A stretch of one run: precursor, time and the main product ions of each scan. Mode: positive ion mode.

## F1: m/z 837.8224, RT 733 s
123.1160 [33] 233.1928 [79] 277.2154 [111] 309.2793 [1000] 310.2820 [178] 321.2426 [50] 353.3034 [48] 438.7854 [43] 622.4396 [38] 837.8342 [34].

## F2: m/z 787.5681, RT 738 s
115.0773 [60] 447.3034 [42] 472.3192 [48] 518.8375 [72] 549.3510 [46] 563.3786 [103] 621.4216 [42] 679.4564 [50] 722.4661 [53] 787.5706 [1000].

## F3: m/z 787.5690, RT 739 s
117.0928 [85] 161.1168 [69] 219.1563 [65] 291.8530 [87] 444.2883 [68] 568.8740 [66] 656.4210 [64] 706.4656 [68] 723.4982 [77] 787.5728 [1000].

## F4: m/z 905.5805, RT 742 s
175.1335 [172] 482.3202 [146] 567.2643 [145] 568.2552 [158] 626.2742 [390] 627.2792 [731] 628.2811 [252] 902.5861 [204] 903.5729 [161] 905.5798 [1000].

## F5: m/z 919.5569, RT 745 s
506.2625 [154] 518.2306 [174] 531.2377 [159] 535.2397 [161] 563.2623 [220] 578.2851 [254] 591.2563 [185] 604.2607 [192] 917.5476 [225] 919.5521 [1000].

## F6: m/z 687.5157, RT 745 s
268.1180 [38] 497.3225 [21] 642.4291 [26] 685.5523 [68] 687.5166 [1000].

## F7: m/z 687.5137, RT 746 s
283.2607 [24] 369.2618 [25] 380.2407 [26] 607.3954 [31] 684.5626 [30] 685.4353 [44] 685.5588 [65] 687.5137 [1000].

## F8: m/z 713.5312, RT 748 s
117.0920 [46] 175.1344 [44] 310.2834 [28] 311.2789 [41] 431.2819 [40] 533.3549 [35] 540.8664 [33] 665.4488 [30] 679.4692 [33] 713.5311 [1000].

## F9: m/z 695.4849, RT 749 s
141.0525 [32] 163.0350 [44] 226.9550 [30] 284.1656 [29] 391.2468 [68] 392.2484 [35] 393.2426 [35] 447.2960 [31] 560.4869 [36] 695.4847 [1000].

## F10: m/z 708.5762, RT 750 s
147.0801 [67] 149.0976 [69] 183.0958 [75] 233.1894 [77] 309.2801 [1000] 310.2834 [529] 311.2867 [61] 505.3371 [55] 664.4540 [72] 708.5782 [593].

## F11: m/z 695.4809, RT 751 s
107.0091 [56] 141.0549 [56] 163.0383 [84] 391.2435 [97] 392.2399 [50] 467.2775 [51] 468.2679 [84] 563.3732 [57] 693.4709 [56] 695.4814 [1000].

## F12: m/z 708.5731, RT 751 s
121.0638 [133] 147.0773 [48] 278.2141 [61] 309.2777 [1000] 310.2794 [246] 311.2812 [62] 491.3031 [65] 572.4909 [52] 573.4949 [51] 708.5696 [492].

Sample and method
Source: Cyanobacteria
Mass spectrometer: maXis
Data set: Cyanobacteria Plate 32 33 34
